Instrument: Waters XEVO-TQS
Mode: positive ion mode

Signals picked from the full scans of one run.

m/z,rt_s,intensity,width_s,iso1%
225.001,146,1.1e7,57,-
323.382,146,1.0e7,38,-
122.076,146,1.0e7,57,-
280.560,146,1.0e7,38,-
186.212,146,1.0e7,38,-
225.065,146,9.9e6,54,-
226.921,146,9.6e6,54,-
226.665,146,9.5e6,19,-
325.366,146,9.5e6,22,-
226.857,146,9.4e6,25,-
345.657,146,9.2e6,41,-
119.772,146,9.1e6,28,-
185.444,146,9.0e6,41,-
224.553,146,8.9e6,28,-
251.949,146,8.7e6,32,-
251.693,146,8.6e6,25,-
349.945,146,8.4e6,19,-
349.881,146,8.4e6,25,-
369.788,146,8.4e6,32,-
164.001,149,9.3e7,47,-
165.793,149,5.6e7,47,-
181.027,149,4.4e7,63,-
167.714,149,3.8e7,47,-
181.732,149,3.8e7,51,-
181.860,149,3.8e7,51,-
183.908,149,3.4e7,54,-
204.839,149,3.2e7,51,-
181.539,149,3.0e7,51,-
183.012,149,2.8e7,54,-
182.180,149,2.6e7,51,-
206.887,149,2.2e7,44,-
321.654,149,2.2e7,41,-
204.518,149,2.2e7,47,-
321.782,149,2.2e7,44,-
321.590,149,2.1e7,44,-
321.846,149,2.0e7,41,-
321.526,149,2.0e7,38,-
141.982,149,2.0e7,54,-
321.462,149,1.8e7,41,-
142.046,149,1.7e7,54,-
322.038,149,1.7e7,44,-
182.244,149,1.7e7,54,-
204.454,149,1.7e7,51,-
208.999,149,1.7e7,47,-
185.764,149,1.6e7,54,-
167.394,149,1.6e7,47,-
208.935,149,1.6e7,51,-
322.102,149,1.6e7,41,-
208.871,149,1.5e7,51,-
164.321,149,1.5e7,44,-
222.825,149,1.5e7,51,-
223.081,149,1.5e7,54,-
222.697,149,1.5e7,51,-
208.807,149,1.5e7,51,-
185.700,149,1.5e7,47,-
321.398,149,1.5e7,38,-
200.614,149,1.4e7,57,-
323.574,149,1.4e7,41,-
211.047,149,1.4e7,41,-
323.638,149,1.4e7,44,-
323.702,149,1.4e7,41,-
210.855,149,1.4e7,41,-
209.127,149,1.4e7,51,-
323.958,149,1.4e7,44,-
207.975,149,1.4e7,51,-
184.484,149,1.3e7,47,-
323.510,149,1.3e7,38,-
210.983,149,1.2e7,38,-
210.791,149,1.2e7,51,-
321.334,149,1.2e7,38,-
325.878,149,1.2e7,35,-
185.508,149,1.2e7,47,-
222.569,149,1.2e7,51,-
325.686,149,1.2e7,38,-
324.022,149,1.2e7,44,-
325.814,149,1.1e7,44,-
325.558,149,1.1e7,35,-
210.599,149,1.1e7,35,-
367.612,149,1.1e7,28,-
224.809,149,1.1e7,47,-
280.944,149,1.1e7,41,-
165.345,149,1.1e7,38,-
311.860,149,1.1e7,60,-
210.535,149,1.0e7,25,-
280.752,149,1.0e7,35,-
224.617,149,1.0e7,54,-
280.816,149,1.0e7,41,-
324.086,149,1.0e7,35,-
326.006,149,1.0e7,35,-
368.060,149,1.0e7,22,-
345.529,149,9.6e6,25,-
144.991,149,9.4e6,63,-
119.900,149,9.3e6,22,-
311.604,149,9.2e6,35,-
206.439,149,8.9e6,44,-
251.757,149,8.9e6,19,-
144.735,149,8.8e6,63,-
211.175,149,8.8e6,32,-
345.465,149,8.7e6,28,-
251.629,149,8.5e6,16,-
311.668,149,8.4e6,38,-
165.665,152,5.2e7,47,-
163.425,152,5.1e7,47,-
180.835,152,5.0e7,57,-
180.771,152,4.2e7,63,-
167.650,152,3.7e7,47,-
180.579,152,3.6e7,60,-
182.052,152,3.5e7,54,-
204.775,152,3.2e7,47,-
184.100,152,3.2e7,57,-
204.967,152,3.1e7,51,-
183.844,152,3.1e7,54,-
184.036,152,3.0e7,57,-
183.588,152,2.9e7,54,-
182.948,152,2.8e7,54,-
182.820,152,2.8e7,54,-
167.458,152,2.7e7,47,-
204.647,152,2.6e7,51,-
168.162,152,2.5e7,47,-
321.974,152,2.0e7,41,-
200.934,152,1.9e7,57,-
166.946,152,1.9e7,51,-
207.079,152,1.8e7,51,-
200.806,152,1.8e7,57,-
141.918,152,1.7e7,57,-
158.304,152,1.7e7,57,-
200.998,152,1.7e7,57,-
182.500,152,1.7e7,54,-
185.124,152,1.7e7,51,-
323.830,152,1.6e7,41,-
323.766,152,1.6e7,44,-
184.548,152,1.6e7,51,-
183.204,152,1.6e7,57,-
205.223,152,1.6e7,47,-
166.498,152,1.5e7,47,-
165.025,152,1.5e7,57,-
200.678,152,1.4e7,54,-
367.804,152,1.4e7,32,-
207.911,152,1.3e7,47,-
183.396,152,1.3e7,54,-
367.996,152,1.2e7,38,-
164.641,152,1.2e7,54,-
367.868,152,1.2e7,44,-
208.615,152,1.2e7,51,-
165.153,152,1.2e7,54,-
325.942,152,1.1e7,35,-
325.494,152,1.1e7,38,-
222.505,152,1.1e7,47,-
345.849,152,1.1e7,51,-
322.166,152,1.1e7,35,-
210.663,152,1.1e7,41,-
280.880,152,1.0e7,41,-
367.740,152,1.0e7,51,-
166.306,152,1.0e7,51,-
367.548,152,1.0e7,32,-
201.958,152,1.0e7,57,-
345.785,152,1.0e7,54,-
311.924,152,9.8e6,57,-
217.064,152,9.7e6,60,-
141.470,152,9.7e6,54,-
223.209,152,9.6e6,57,-
281.072,152,9.6e6,32,-
312.052,152,9.5e6,44,-
349.625,152,9.3e6,22,-
347.961,152,9.3e6,35,-
325.430,152,9.2e6,35,-
280.432,152,9.1e6,25,-
369.660,152,8.9e6,28,-
280.496,152,8.9e6,28,-
345.721,152,8.7e6,51,-
201.702,152,8.7e6,41,-
159.649,152,8.6e6,51,-
166.370,152,8.5e6,35,-
159.777,152,8.3e6,51,-
158.048,155,6.1e7,57,-
158.112,155,5.7e7,57,-
180.963,155,5.0e7,60,-
181.091,155,4.5e7,63,-
180.899,155,4.4e7,63,-
180.707,155,4.0e7,63,-
180.643,155,4.0e7,60,-
198.822,155,3.3e7,57,-
198.758,155,3.2e7,60,-
180.515,155,3.2e7,60,-
183.780,155,3.1e7,57,-
183.972,155,3.1e7,57,-
183.716,155,2.9e7,57,-
198.630,155,2.7e7,60,-
180.451,155,2.3e7,54,-
182.628,155,2.3e7,51,-
184.164,155,2.2e7,57,-
321.718,155,2.2e7,38,-
184.932,155,2.1e7,51,-
360.251,155,2.0e7,32,-
183.460,155,1.9e7,51,-
184.740,155,1.9e7,51,-
200.870,155,1.8e7,54,-
359.867,155,1.8e7,35,-
332.791,155,1.7e7,35,-
181.411,155,1.7e7,57,-
201.126,155,1.6e7,54,-
323.894,155,1.6e7,38,-
359.739,155,1.5e7,35,-
359.803,155,1.5e7,38,-
141.662,155,1.5e7,57,-
181.347,155,1.4e7,54,-
183.268,155,1.3e7,57,-
360.507,155,1.3e7,38,-
142.174,155,1.3e7,57,-
280.688,155,1.3e7,41,-
333.495,155,1.2e7,32,-
367.932,155,1.2e7,44,-
184.420,155,1.2e7,47,-
224.681,155,1.1e7,47,-
325.750,155,1.1e7,47,-
280.624,155,1.1e7,32,-
160.033,155,1.0e7,35,-
161.697,155,1.0e7,66,-
306.676,155,1.0e7,35,-
281.008,155,9.9e6,41,-
202.022,155,9.9e6,57,-
98.073,155,9.8e6,60,-
142.238,155,9.4e6,54,-
201.766,155,9.2e6,57,-
310.004,155,9.2e6,35,-
324.854,155,8.9e6,25,-
232.874,155,8.9e6,35,-
360.571,155,8.7e6,32,-
159.713,155,8.5e6,57,-
332.087,158,8.2e7,32,-
332.215,158,7.8e7,28,-
331.959,158,7.7e7,32,-
332.151,158,7.7e7,35,-
332.023,158,7.6e7,35,-
332.279,158,7.4e7,32,-
331.895,158,6.8e7,38,-
157.856,158,6.5e7,57,-
157.984,158,6.4e7,57,-
157.920,158,6.0e7,57,-
157.664,158,5.9e7,57,-
331.767,158,5.7e7,32,-
332.535,158,3.5e7,28,-
158.240,158,3.4e7,57,-
199.078,158,3.3e7,57,-
304.051,158,3.1e7,25,-
198.694,158,3.0e7,60,-
199.142,158,3.0e7,60,-
304.179,158,2.9e7,25,-
304.243,158,2.9e7,25,-
303.923,158,2.8e7,22,-
331.639,158,2.8e7,35,-
304.307,158,2.8e7,25,-
303.987,158,2.7e7,28,-
333.047,158,2.5e7,28,-
303.859,158,2.3e7,25,-
198.566,158,2.3e7,60,-
333.303,158,2.3e7,28,-
199.206,158,2.2e7,60,-
332.855,158,2.2e7,28,-
360.059,158,2.1e7,32,-
359.995,158,2.1e7,32,-
332.983,158,2.1e7,35,-
321.910,158,2.0e7,44,-
141.790,158,2.0e7,54,-
141.854,158,1.9e7,54,-
360.123,158,1.9e7,35,-
360.379,158,1.8e7,32,-
360.187,158,1.8e7,44,-
184.228,158,1.7e7,54,-
141.726,158,1.7e7,57,-
333.431,158,1.7e7,32,-
199.270,158,1.6e7,54,-
359.675,158,1.3e7,32,-
305.011,158,1.2e7,25,-
331.575,158,1.1e7,28,-
305.076,158,1.1e7,28,-
325.622,158,1.1e7,35,-
233.002,158,9.4e6,32,-
309.940,158,9.3e6,25,-
305.268,158,9.2e6,25,-
164.513,158,9.1e6,51,-
123.804,158,9.1e6,35,-
162.657,158,9.0e6,63,-
201.254,158,9.0e6,57,-
216.808,158,8.4e6,66,-
331.831,161,6.6e7,32,-
157.728,161,6.5e7,57,-
332.343,161,6.5e7,32,-
157.792,161,6.5e7,57,-
332.407,161,6.4e7,28,-
157.600,161,5.3e7,57,-
332.471,161,5.2e7,28,-
157.536,161,4.7e7,57,-
158.176,161,4.7e7,57,-
331.703,161,4.5e7,35,-
157.472,161,3.8e7,57,-
198.950,161,3.4e7,63,-
304.115,161,3.3e7,25,-
199.014,161,3.2e7,60,-
139.422,161,3.0e7,60,-
303.795,161,2.6e7,25,-
333.239,161,2.3e7,32,-
333.175,161,2.3e7,32,-
183.140,161,2.3e7,54,-
303.731,161,2.3e7,25,-
333.111,161,2.2e7,28,-
332.599,161,2.2e7,28,-
304.371,161,2.2e7,25,-
332.919,161,2.1e7,28,-
359.931,161,1.9e7,41,-
332.727,161,1.8e7,35,-
332.663,161,1.8e7,32,-
333.367,161,1.8e7,32,-
360.315,161,1.7e7,41,-
360.443,161,1.6e7,38,-
157.408,161,1.6e7,63,-
304.499,161,1.5e7,28,-
201.190,161,1.3e7,57,-
141.534,161,1.3e7,57,-
161.953,161,1.2e7,66,-
304.563,161,1.2e7,25,-
333.559,161,1.1e7,25,-
161.889,161,1.1e7,66,-
303.603,161,1.1e7,19,-
97.817,161,1.1e7,57,-
162.081,161,1.1e7,66,-
98.009,161,1.0e7,63,-
304.819,161,9.9e6,28,-
216.872,161,9.8e6,60,-
161.825,161,9.8e6,63,-
217.000,161,9.8e6,28,-
216.744,161,9.7e6,60,-
98.137,161,9.4e6,35,-
159.841,161,9.4e6,66,-
304.755,161,9.4e6,22,-
144.799,161,9.1e6,63,-
216.936,161,8.9e6,70,-
304.948,161,8.8e6,28,-
123.740,161,8.8e6,32,-
202.086,161,8.8e6,54,-
97.945,161,8.4e6,76,-
181.155,165,3.6e7,63,-
304.435,165,1.9e7,28,-
201.062,165,1.7e7,57,-
303.667,165,1.4e7,28,-
162.017,165,1.2e7,63,-
307.060,165,1.1e7,38,-
306.932,165,1.1e7,44,-
97.881,165,1.1e7,35,-
180.387,165,1.0e7,54,-
304.883,165,1.0e7,25,-
145.119,165,9.0e6,47,-
309.876,165,8.9e6,32,-
216.680,165,8.8e6,19,-
140.958,165,8.6e6,25,-
198.886,168,3.3e7,60,-
306.868,168,1.3e7,35,-
307.124,168,1.1e7,41,-
200.486,168,1.0e7,57,-
138.910,168,1.0e7,25,-
306.612,168,1.0e7,41,-
161.761,168,1.0e7,70,-
306.548,168,1.0e7,28,-
305.204,168,9.4e6,22,-
307.188,168,8.9e6,22,-
306.804,171,1.2e7,57,-
306.996,171,1.2e7,44,-
306.740,171,1.1e7,57,-
138.846,171,8.9e6,35,-
138.974,171,8.3e6,32,-
161.633,174,1.1e7,66,-
179.171,202,1.5e7,98,-
178.531,206,9.6e6,76,-
179.043,209,1.4e7,98,-
135.902,215,1.1e8,13,-
136.030,215,1.1e8,13,-
135.966,215,1.1e8,13,-
135.838,215,1.0e8,13,-
136.158,215,9.7e7,13,-
136.094,215,9.6e7,13,-
135.774,215,9.6e7,13,-
136.222,215,8.5e7,13,-
135.710,215,8.1e7,13,-
135.646,215,7.8e7,13,-
135.582,215,6.8e7,13,-
136.286,215,6.4e7,13,-
135.518,215,4.3e7,13,-
136.350,215,3.1e7,13,-
178.723,225,1.8e7,76,-
178.979,225,1.7e7,76,-
179.107,225,1.7e7,89,-
178.915,225,1.5e7,104,-
178.659,225,1.5e7,89,-
178.787,225,1.5e7,89,-
178.851,228,1.6e7,76,-
178.595,228,1.2e7,85,-
179.235,228,1.1e7,70,-
344.761,234,2.1e7,16,-
117.531,234,2.1e7,38,-
344.889,234,2.0e7,16,-
